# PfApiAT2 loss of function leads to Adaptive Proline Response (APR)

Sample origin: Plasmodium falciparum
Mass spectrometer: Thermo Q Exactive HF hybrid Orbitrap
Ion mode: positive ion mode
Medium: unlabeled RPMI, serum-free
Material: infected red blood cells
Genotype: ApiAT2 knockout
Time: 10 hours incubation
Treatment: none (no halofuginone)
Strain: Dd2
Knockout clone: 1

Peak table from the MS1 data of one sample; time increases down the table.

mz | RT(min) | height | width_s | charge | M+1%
70.503 | 1.65 | 7.7e5 | 4 | - | -
599.503 | 1.65 | 7.4e5 | 5 | - | -
591.498 | 1.65 | 7.0e5 | 6 | 1 | 41
621.309 | 1.65 | 5.8e5 | 8 | - | -
536.165 | 1.65 | 5.6e5 | 4 | - | -
648.555 | 1.65 | 5.4e5 | 5 | - | -
549.487 | 1.65 | 5.2e5 | 4 | 1 | 35
285.221 | 1.65 | 4.3e5 | 5 | - | -
501.375 | 1.65 | 3.8e5 | 2 | 1 | 31
676.549 | 1.65 | 3.7e5 | 6 | - | -
70.279 | 1.65 | 2.6e5 | 3 | - | -
598.540 | 1.66 | 7.7e5 | 4 | 1 | 39
576.506 | 1.66 | 6.7e5 | 5 | - | -
606.510 | 1.66 | 6.0e5 | 4 | 1 | 40
630.509 | 1.66 | 5.7e5 | 4 | 1 | 28
582.509 | 1.66 | 5.1e5 | 5 | 1 | 45
613.481 | 1.66 | 4.3e5 | 6 | 1 | 48
652.551 | 1.66 | 3.3e5 | 6 | - | -
124.087 | 1.67 | 3.5e6 | 1 | - | -
473.344 | 1.67 | 1.4e6 | 2 | 1 | 32
496.420 | 1.67 | 1.0e6 | 3 | 1 | 34
70.810 | 1.67 | 8.7e5 | 4 | - | -
463.331 | 1.67 | 7.9e5 | 5 | - | -
575.283 | 1.67 | 6.7e5 | 2 | 1 | 27
72.702 | 1.67 | 6.3e5 | 5 | - | -
614.440 | 1.67 | 3.9e5 | 5 | - | -
626.535 | 1.67 | 3.0e5 | 4 | - | -
70.922 | 1.67 | 2.8e5 | 3 | - | -
447.346 | 1.67 | 2.8e5 | 6 | 1 | 37
70.809 | 1.67 | 2.7e5 | 4 | - | -
537.166 | 1.67 | 2.6e5 | 4 | - | -
468.389 | 1.68 | 3.0e6 | 2 | 1 | 32
548.346 | 1.68 | 5.6e5 | 2 | 1 | 34
634.648 | 1.68 | 5.3e5 | 5 | 1 | 62
399.346 | 1.69 | 2.7e5 | 6 | - | -
371.315 | 1.70 | 1.6e6 | 4 | - | -
464.334 | 1.70 | 3.6e5 | 3 | - | -
421.284 | 1.70 | 1.0e6 | 4 | 1 | 30
682.360 | 1.71 | 1.2e6 | 6 | 1 | 42
372.318 | 1.71 | 4.0e5 | 4 | - | -
413.265 | 1.71 | 3.8e5 | 4 | - | -
429.372 | 1.71 | 1.8e6 | 4 | 1 | 34
419.315 | 1.71 | 1.7e6 | 5 | 1 | 27
377.228 | 1.71 | 7.2e5 | 3 | 1 | 23
531.274 | 1.71 | 3.6e5 | 4 | - | -
273.096 | 1.71 | 3.3e5 | 2 | - | -
167.034 | 1.71 | 2.9e5 | 5 | - | -
259.190 | 1.71 | 2.6e5 | 5 | - | -
371.100 | 1.71 | 2.6e5 | 6 | - | -
548.321 | 1.72 | 3.6e6 | 3 | 1 | 29
149.023 | 1.72 | 3.6e6 | 5 | 1 | 8
403.232 | 1.72 | 3.4e6 | 3 | 1 | 23
474.312 | 1.72 | 1.5e6 | 3 | 1 | 31
329.159 | 1.72 | 1.3e6 | 3 | 1 | 16
172.115 | 1.72 | 1.3e6 | 4 | 1 | 15
400.247 | 1.72 | 5.0e5 | 5 | - | -
458.398 | 1.72 | 4.9e5 | 4 | 1 | 42
420.331 | 1.72 | 4.4e5 | 4 | 1 | 25
393.205 | 1.72 | 4.0e5 | 3 | - | -
436.341 | 1.72 | 3.5e5 | 3 | - | -
448.290 | 1.72 | 3.1e5 | 3 | - | -
259.154 | 1.72 | 3.0e5 | 4 | - | -
453.218 | 1.72 | 3.0e5 | 3 | - | -
379.237 | 1.72 | 2.9e5 | 3 | - | -
526.462 | 1.72 | 2.9e5 | 5 | - | -
516.426 | 1.72 | 2.8e5 | 12 | 1 | 39
250.143 | 1.72 | 2.6e5 | 5 | - | -
626.331 | 1.72 | 2.6e5 | 6 | 1 | 53
74.096 | 1.72 | 1.1e6 | 6 | - | -
361.221 | 1.72 | 9.6e5 | 3 | 1 | 19
528.425 | 1.72 | 6.7e5 | 7 | 1 | 38
530.441 | 1.72 | 6.0e5 | 6 | 1 | 29
390.336 | 1.72 | 4.7e5 | 4 | - | -
502.316 | 1.72 | 4.2e5 | 4 | - | -
431.351 | 1.72 | 3.1e5 | 3 | - | -
544.420 | 1.72 | 2.8e5 | 5 | - | -
576.352 | 1.72 | 2.7e5 | 3 | - | -
513.166 | 1.72 | 2.5e5 | 4 | - | -
463.377 | 1.73 | 1.9e6 | 7 | 1 | 31
411.171 | 1.73 | 4.4e5 | 3 | 1 | 27
279.158 | 1.73 | 1.2e6 | 4 | - | -
345.256 | 1.73 | 3.0e5 | 3 | - | -
369.124 | 1.74 | 3.1e5 | 3 | - | -
251.046 | 1.74 | 3.1e5 | 3 | - | -
484.253 | 1.75 | 6.4e5 | 3 | 1 | 28
116.053 | 1.75 | 6.3e5 | 4 | - | -
475.296 | 1.75 | 4.9e5 | 3 | - | -
365.135 | 1.75 | 4.3e5 | 2 | 1 | 21
321.240 | 1.75 | 3.8e5 | 3 | 1 | 22
337.143 | 1.75 | 3.7e5 | 3 | - | -
105.034 | 1.75 | 3.6e5 | 3 | - | -
388.211 | 1.75 | 2.9e5 | 2 | - | -
360.180 | 1.75 | 2.8e5 | 3 | - | -
343.153 | 1.75 | 1.5e6 | 3 | 1 | 24
299.257 | 1.75 | 1.2e6 | 6 | 1 | 22
205.086 | 1.75 | 5.0e5 | 4 | - | -
281.247 | 1.75 | 3.6e5 | 4 | - | -
365.221 | 1.75 | 3.6e5 | 4 | 1 | 34
518.405 | 1.75 | 3.3e5 | 6 | - | -
294.206 | 1.75 | 3.2e5 | 3 | - | -
307.226 | 1.75 | 2.5e6 | 3 | 1 | 24
321.166 | 1.75 | 3.9e5 | 2 | - | -
289.216 | 1.75 | 3.8e5 | 4 | - | -
277.216 | 1.75 | 2.5e5 | 8 | - | -
540.446 | 1.76 | 3.6e5 | 3 | - | -
325.237 | 1.76 | 2.9e6 | 3 | 1 | 21
330.263 | 1.76 | 6.2e5 | 3 | - | -
157.122 | 1.77 | 2.5e6 | 3 | 1 | 11
225.148 | 1.77 | 9.1e5 | 3 | - | -
279.231 | 1.77 | 6.0e5 | 8 | - | -
366.372 | 1.77 | 3.0e5 | 4 | - | -
295.226 | 1.77 | 7.9e5 | 5 | - | -
149.059 | 1.77 | 5.7e5 | 4 | - | -
229.143 | 1.77 | 4.6e5 | 7 | - | -
467.372 | 1.77 | 4.4e5 | 7 | 1 | 35
347.218 | 1.77 | 4.3e5 | 3 | - | -
358.200 | 1.77 | 4.0e5 | 3 | 1 | 34
548.301 | 1.77 | 3.2e5 | 5 | - | -
493.388 | 1.77 | 3.0e5 | 6 | - | -
271.226 | 1.77 | 2.8e5 | 5 | - | -
531.407 | 1.78 | 2.1e6 | 5 | 1 | 31
313.237 | 1.78 | 1.1e6 | 3 | 1 | 19
502.410 | 1.78 | 1.0e6 | 7 | 1 | 40
596.321 | 1.78 | 4.6e5 | 4 | 1 | 53
269.247 | 1.78 | 2.8e5 | 3 | - | -
553.389 | 1.78 | 4.8e5 | 2 | 1 | 41
562.337 | 1.78 | 3.4e5 | 4 | - | -
507.365 | 1.78 | 3.3e5 | 3 | 1 | 39
431.094 | 1.79 | 1.8e6 | 2 | 1 | 23
488.394 | 1.79 | 3.6e5 | 11 | - | -
315.279 | 1.79 | 2.6e5 | 4 | - | -
81.070 | 1.79 | 2.8e5 | 2 | - | -
669.543 | 1.79 | 3.0e5 | 4 | - | -
367.335 | 1.80 | 2.5e6 | 3 | - | -
645.542 | 1.80 | 1.3e6 | 4 | - | -
517.371 | 1.80 | 1.2e6 | 2 | 1 | 25
512.415 | 1.80 | 8.1e5 | 3 | - | -
338.276 | 1.80 | 7.0e5 | 4 | - | -
375.216 | 1.80 | 6.5e5 | 4 | 1 | 21
549.488 | 1.80 | 6.4e5 | 3 | - | -
619.308 | 1.80 | 5.6e5 | 3 | - | -
599.543 | 1.80 | 3.5e5 | 3 | - | -
365.319 | 1.80 | 3.3e5 | 3 | - | -
205.195 | 1.80 | 3.2e5 | 2 | - | -
233.226 | 1.80 | 2.8e5 | 3 | - | -
189.127 | 1.80 | 2.7e5 | 8 | - | -
201.164 | 1.80 | 2.5e5 | 8 | - | -
397.382 | 1.80 | 1.2e6 | 2 | 1 | 31
383.366 | 1.80 | 8.4e5 | 2 | 1 | 31
215.978 | 1.80 | 5.8e5 | 3 | - | -
623.562 | 1.80 | 4.5e5 | 3 | - | -
189.164 | 1.80 | 4.2e5 | 2 | - | -
444.383 | 1.80 | 3.3e5 | 2 | - | -
702.334 | 1.80 | 2.9e5 | 3 | - | -
217.195 | 1.80 | 2.7e5 | 3 | - | -
273.257 | 1.80 | 2.7e5 | 2 | - | -
133.065 | 1.81 | 1.0e6 | 6 | - | -
135.117 | 1.81 | 7.3e5 | 2 | - | -
175.148 | 1.81 | 7.2e5 | 3 | - | -
200.972 | 1.81 | 5.6e5 | 3 | - | -
616.175 | 1.81 | 5.6e5 | 2 | 1 | 37
593.514 | 1.81 | 3.9e5 | 3 | 1 | 46
81.070 | 1.81 | 3.3e5 | 2 | - | -
259.242 | 1.81 | 3.1e5 | 2 | - | -
245.226 | 1.81 | 2.9e5 | 3 | - | -
569.315 | 1.81 | 2.6e5 | 3 | - | -
603.534 | 1.81 | 3.6e6 | 3 | 1 | 42
337.273 | 1.81 | 3.4e6 | 4 | - | -
421.317 | 1.81 | 3.1e6 | 3 | 1 | 25
250.987 | 1.81 | 3.0e6 | 3 | - | -
643.526 | 1.81 | 3.0e6 | 5 | 1 | 48
393.285 | 1.81 | 2.5e6 | 4 | - | -
605.550 | 1.81 | 2.3e6 | 3 | 1 | 47
376.258 | 1.81 | 2.1e6 | 3 | 1 | 21
399.325 | 1.81 | 2.0e6 | 3 | 1 | 31
431.278 | 1.81 | 2.0e6 | 4 | 1 | 26
584.524 | 1.81 | 1.6e6 | 4 | 1 | 47
223.988 | 1.81 | 1.6e6 | 3 | - | -
595.529 | 1.81 | 1.5e6 | 3 | 1 | 52
575.502 | 1.81 | 1.4e6 | 3 | 1 | 42
626.570 | 1.81 | 1.4e6 | 3 | 1 | 43
601.518 | 1.81 | 1.3e6 | 3 | 1 | 38
311.257 | 1.81 | 1.2e6 | 4 | - | -
619.530 | 1.81 | 1.2e6 | 3 | 1 | 47
582.342 | 1.81 | 1.2e6 | 3 | 1 | 38
621.544 | 1.81 | 1.1e6 | 3 | 1 | 52
161.132 | 1.81 | 1.1e6 | 3 | 1 | 14
598.540 | 1.81 | 1.1e6 | 3 | - | -
265.003 | 1.81 | 9.7e5 | 3 | - | -
291.101 | 1.81 | 9.7e5 | 4 | 1 | 19
624.555 | 1.81 | 9.0e5 | 4 | 1 | 40
285.242 | 1.81 | 8.7e5 | 4 | 1 | 22
121.101 | 1.81 | 8.4e5 | 3 | - | -
398.241 | 1.81 | 8.1e5 | 3 | - | -
147.117 | 1.81 | 7.8e5 | 2 | - | -
327.289 | 1.81 | 7.8e5 | 3 | 1 | 24
243.210 | 1.81 | 7.5e5 | 2 | - | -
646.545 | 1.81 | 7.4e5 | 3 | - | -
368.339 | 1.81 | 7.2e5 | 3 | - | -
319.153 | 1.81 | 7.1e5 | 3 | 1 | 17
70.951 | 1.81 | 7.1e5 | 4 | - | -
395.366 | 1.81 | 6.7e5 | 3 | 1 | 26
149.132 | 1.81 | 5.8e5 | 3 | - | -
445.367 | 1.81 | 5.7e5 | 9 | - | -
257.226 | 1.81 | 5.5e5 | 2 | - | -
104.107 | 1.81 | 5.4e5 | 6 | - | -
191.106 | 1.81 | 5.2e5 | 3 | - | -
589.480 | 1.81 | 5.2e5 | 3 | - | -
219.210 | 1.81 | 5.1e5 | 2 | - | -
361.273 | 1.81 | 5.0e5 | 3 | - | -
105.070 | 1.81 | 4.9e5 | 4 | - | -
502.243 | 1.81 | 4.7e5 | 2 | - | -
359.159 | 1.81 | 4.6e5 | 3 | - | -
591.534 | 1.81 | 4.6e5 | 3 | 1 | 39
203.179 | 1.81 | 4.4e5 | 3 | - | -
381.350 | 1.81 | 4.4e5 | 2 | - | -
582.509 | 1.81 | 4.3e5 | 3 | - | -
587.297 | 1.81 | 4.1e5 | 3 | 1 | 55
163.148 | 1.81 | 3.8e5 | 3 | - | -
70.727 | 1.81 | 3.7e5 | 3 | - | -
563.502 | 1.81 | 3.7e5 | 3 | - | -
182.962 | 1.81 | 3.7e5 | 3 | - | -
476.336 | 1.81 | 3.7e5 | 3 | - | -
661.156 | 1.81 | 3.6e5 | 2 | - | -
666.602 | 1.81 | 3.6e5 | 4 | 1 | 47
586.541 | 1.81 | 3.3e5 | 3 | - | -
92.336 | 1.81 | 3.3e5 | 2 | - | -
599.503 | 1.81 | 3.2e5 | 3 | - | -
697.380 | 1.81 | 3.1e5 | 4 | - | -
122.081 | 1.81 | 3.1e5 | 6 | - | -
381.314 | 1.81 | 3.0e5 | 5 | - | -
474.378 | 1.81 | 2.9e5 | 5 | - | -
265.252 | 1.81 | 2.9e5 | 3 | - | -
71.063 | 1.81 | 2.6e5 | 2 | - | -
594.160 | 1.82 | 3.9e5 | 3 | - | -
418.222 | 1.82 | 3.8e5 | 3 | - | -
409.331 | 1.82 | 3.6e5 | 2 | - | -
387.325 | 1.82 | 5.9e5 | 3 | 1 | 32
417.336 | 1.83 | 5.3e5 | 4 | 1 | 31
394.289 | 1.83 | 4.5e5 | 5 | - | -
327.133 | 1.83 | 3.3e5 | 3 | - | -
658.647 | 1.83 | 2.5e5 | 3 | - | -
632.451 | 1.83 | 1.1e6 | 3 | 1 | 42
659.329 | 1.83 | 3.7e5 | 4 | - | -
676.658 | 1.83 | 3.3e5 | 3 | 1 | 43
438.157 | 1.83 | 3.0e5 | 3 | - | -
449.148 | 1.83 | 1.1e6 | 4 | 1 | 20
86.096 | 1.83 | 3.5e5 | 2 | - | -
203.091 | 1.84 | 3.9e5 | 5 | - | -
484.184 | 1.84 | 3.8e5 | 4 | 1 | 31
674.643 | 1.85 | 7.0e5 | 3 | 1 | 53
329.149 | 1.85 | 1.1e6 | 3 | 1 | 22
563.264 | 1.85 | 1.1e6 | 2 | 1 | 33
672.629 | 1.85 | 6.6e5 | 3 | 1 | 41
656.633 | 1.85 | 5.5e5 | 3 | 1 | 41
72.069 | 1.85 | 5.4e5 | 3 | - | -
654.618 | 1.85 | 4.2e5 | 3 | 1 | 35
70.067 | 1.85 | 4.0e5 | 2 | - | -
687.300 | 1.85 | 3.6e5 | 3 | 1 | 48
345.144 | 1.85 | 3.5e5 | 3 | - | -
656.278 | 1.85 | 3.5e5 | 5 | - | -
671.270 | 1.85 | 3.0e5 | 5 | 1 | 44
255.159 | 1.85 | 2.8e5 | 8 | - | -
387.154 | 1.85 | 2.7e5 | 4 | - | -
494.228 | 1.85 | 2.6e5 | 3 | - | -
670.610 | 1.86 | 1.4e6 | 3 | 1 | 51
654.373 | 1.86 | 6.2e5 | 4 | 1 | 39
157.049 | 1.86 | 2.9e5 | 5 | - | -
597.270 | 1.86 | 2.1e6 | 3 | 1 | 37
277.128 | 1.86 | 6.1e5 | 5 | - | -
297.242 | 1.86 | 5.3e5 | 10 | 1 | 19
634.612 | 1.86 | 5.3e5 | 3 | 1 | 44
219.174 | 1.86 | 2.6e5 | 8 | - | -
620.596 | 1.87 | 2.1e6 | 3 | 1 | 39
602.587 | 1.87 | 1.6e6 | 3 | 1 | 42
668.594 | 1.87 | 1.5e6 | 3 | 1 | 53
211.109 | 1.87 | 1.5e6 | 3 | 1 | 8
644.597 | 1.87 | 1.1e6 | 3 | 1 | 48
655.275 | 1.87 | 9.2e5 | 4 | - | -
98.984 | 1.87 | 8.8e5 | 3 | - | -
626.587 | 1.87 | 8.3e5 | 3 | 1 | 42
625.264 | 1.87 | 7.7e5 | 4 | 1 | 34
448.186 | 1.87 | 6.0e5 | 4 | - | -
155.047 | 1.87 | 5.8e5 | 3 | - | -
71.845 | 1.87 | 4.8e5 | 3 | - | -
657.254 | 1.87 | 4.6e5 | 4 | - | -
616.601 | 1.87 | 4.6e5 | 3 | 1 | 47
405.165 | 1.87 | 3.8e5 | 3 | - | -
174.149 | 1.87 | 3.3e5 | 3 | - | -
369.181 | 1.87 | 2.7e5 | 2 | - | -
581.238 | 1.87 | 2.5e5 | 3 | - | -
642.577 | 1.87 | 2.6e5 | 3 | - | -
279.112 | 1.88 | 6.1e5 | 6 | - | -
618.581 | 1.88 | 4.3e5 | 3 | 1 | 49
432.191 | 1.88 | 2.2e6 | 4 | 1 | 25
508.207 | 1.88 | 1.9e6 | 4 | 1 | 29
496.244 | 1.88 | 6.8e5 | 3 | 1 | 25
210.112 | 1.88 | 3.7e5 | 3 | - | -
600.571 | 1.88 | 3.1e5 | 3 | 1 | 44
178.086 | 1.89 | 6.9e5 | 3 | - | -
592.566 | 1.89 | 2.9e5 | 2 | 1 | 46
226.122 | 1.90 | 3.8e6 | 3 | 1 | 17
611.249 | 1.90 | 2.5e6 | 7 | 1 | 40
700.367 | 1.90 | 1.3e6 | 3 | 1 | 45
510.224 | 1.90 | 4.2e5 | 2 | 1 | 35
318.190 | 1.90 | 2.5e5 | 4 | - | -
663.241 | 1.90 | 9.5e5 | 4 | 1 | 39
546.524 | 1.90 | 7.0e5 | 3 | 1 | 42
534.342 | 1.90 | 4.7e5 | 3 | 1 | 32
565.538 | 1.90 | 2.9e5 | 3 | - | -
373.139 | 1.90 | 2.6e5 | 3 | - | -
566.550 | 1.91 | 6.8e5 | 3 | 1 | 43
269.128 | 1.91 | 2.4e6 | 3 | 1 | 19
520.326 | 1.91 | 1.1e6 | 3 | 1 | 34
556.441 | 1.91 | 9.9e5 | 2 | 1 | 30
564.534 | 1.91 | 8.7e5 | 3 | - | -
560.500 | 1.91 | 7.4e5 | 2 | 1 | 31
633.231 | 1.91 | 6.0e5 | 4 | - | -
325.118 | 1.91 | 5.4e5 | 9 | 1 | 27
146.060 | 1.91 | 5.3e5 | 3 | - | -
493.217 | 1.91 | 4.7e5 | 2 | - | -
476.191 | 1.91 | 3.7e5 | 3 | 1 | 24
303.289 | 1.91 | 3.3e5 | 3 | - | -
289.273 | 1.91 | 3.1e5 | 4 | - | -
558.485 | 1.91 | 3.0e5 | 3 | - | -
368.388 | 1.91 | 2.6e5 | 2 | - | -
541.538 | 1.91 | 2.5e5 | 3 | - | -
536.503 | 1.92 | 1.4e6 | 3 | 1 | 48
399.250 | 1.92 | 8.8e5 | 3 | 1 | 29
524.503 | 1.92 | 4.3e5 | 3 | - | -
568.566 | 1.92 | 2.5e5 | 2 | - | -
518.493 | 1.93 | 1.5e6 | 3 | 1 | 40
474.258 | 1.93 | 6.5e5 | 3 | - | -
397.200 | 1.93 | 2.6e6 | 3 | 1 | 27
295.117 | 1.93 | 2.5e6 | 3 | 1 | 16
366.372 | 1.93 | 2.4e6 | 2 | 1 | 24
107.086 | 1.93 | 1.4e6 | 2 | 1 | 13
510.487 | 1.93 | 8.8e5 | 3 | 1 | 34
473.264 | 1.93 | 7.0e5 | 3 | - | -
540.534 | 1.93 | 7.0e5 | 2 | - | -
462.275 | 1.93 | 6.6e5 | 3 | - | -
103.801 | 1.93 | 5.3e5 | 3 | - | -
147.065 | 1.93 | 5.2e5 | 3 | - | -
506.492 | 1.93 | 4.9e5 | 2 | 1 | 34
277.107 | 1.93 | 3.8e5 | 3 | - | -
114.092 | 1.93 | 3.8e5 | 57 | - | -
129.055 | 1.93 | 3.4e5 | 3 | - | -
663.335 | 1.93 | 3.4e5 | 2 | - | -
105.070 | 1.93 | 3.1e5 | 4 | - | -
459.249 | 1.93 | 3.0e5 | 3 | - | -
263.127 | 1.93 | 2.7e5 | 4 | - | -
357.143 | 1.93 | 2.7e5 | 5 | - | -
488.300 | 1.93 | 2.7e5 | 2 | - | -
453.167 | 1.94 | 3.0e6 | 4 | 1 | 36
340.357 | 1.94 | 2.2e6 | 3 | - | -
492.477 | 1.94 | 1.1e6 | 3 | 1 | 40
275.257 | 1.94 | 8.0e5 | 3 | - | -
279.122 | 1.94 | 2.9e5 | 3 | - | -
237.184 | 1.94 | 3.0e5 | 10 | - | -
360.323 | 1.95 | 3.2e6 | 2 | 1 | 23
321.314 | 1.95 | 1.7e6 | 3 | 1 | 21
107.086 | 1.95 | 9.8e5 | 3 | - | -
408.308 | 1.95 | 9.4e5 | 3 | 1 | 23
341.360 | 1.95 | 6.8e5 | 2 | - | -
84.584 | 1.95 | 5.9e5 | 3 | - | -
175.148 | 1.95 | 5.2e5 | 4 | - | -
254.211 | 1.95 | 5.0e5 | 5 | - | -
75.074 | 1.95 | 4.1e5 | 3 | - | -
234.168 | 1.95 | 3.6e5 | 3 | - | -
331.165 | 1.95 | 3.4e5 | 7 | - | -
724.526 | 1.95 | 2.9e5 | 2 | 1 | 41
387.192 | 1.96 | 3.2e6 | 3 | 1 | 24
211.169 | 1.96 | 1.2e6 | 3 | 1 | 15
409.174 | 1.96 | 7.3e5 | 3 | 1 | 21
181.158 | 1.96 | 6.0e5 | 3 | - | -
250.177 | 1.96 | 3.1e5 | 2 | - | -
356.279 | 1.96 | 2.9e5 | 4 | - | -
209.153 | 1.96 | 1.8e6 | 3 | 1 | 19
173.132 | 1.96 | 9.1e5 | 3 | 1 | 16
245.174 | 1.96 | 6.9e5 | 3 | 1 | 20
163.148 | 1.96 | 5.7e5 | 3 | - | -
673.659 | 1.96 | 4.3e5 | 3 | - | -
120.056 | 1.96 | 3.9e5 | 3 | - | -
256.227 | 1.96 | 3.6e5 | 5 | - | -
170.154 | 1.96 | 2.7e5 | 5 | - | -
198.185 | 1.97 | 3.2e6 | 57 | - | -
208.169 | 1.97 | 2.0e6 | 3 | 1 | 15
233.164 | 1.97 | 1.6e6 | 3 | - | -
191.143 | 1.97 | 1.2e6 | 3 | - | -
193.159 | 1.97 | 1.2e6 | 3 | - | -
299.138 | 1.97 | 8.2e5 | 5 | 1 | 21
431.384 | 1.97 | 4.3e5 | 3 | - | -
674.661 | 1.97 | 3.4e5 | 2 | - | -
272.221 | 1.97 | 3.2e5 | 6 | - | -
522.223 | 1.97 | 3.2e5 | 4 | - | -
324.325 | 1.97 | 2.8e5 | 2 | - | -
290.159 | 1.97 | 2.8e5 | 3 | - | -
247.226 | 1.98 | 5.2e5 | 2 | - | -
227.164 | 1.98 | 4.2e5 | 3 | - | -
310.310 | 1.98 | 3.6e6 | 3 | 1 | 21
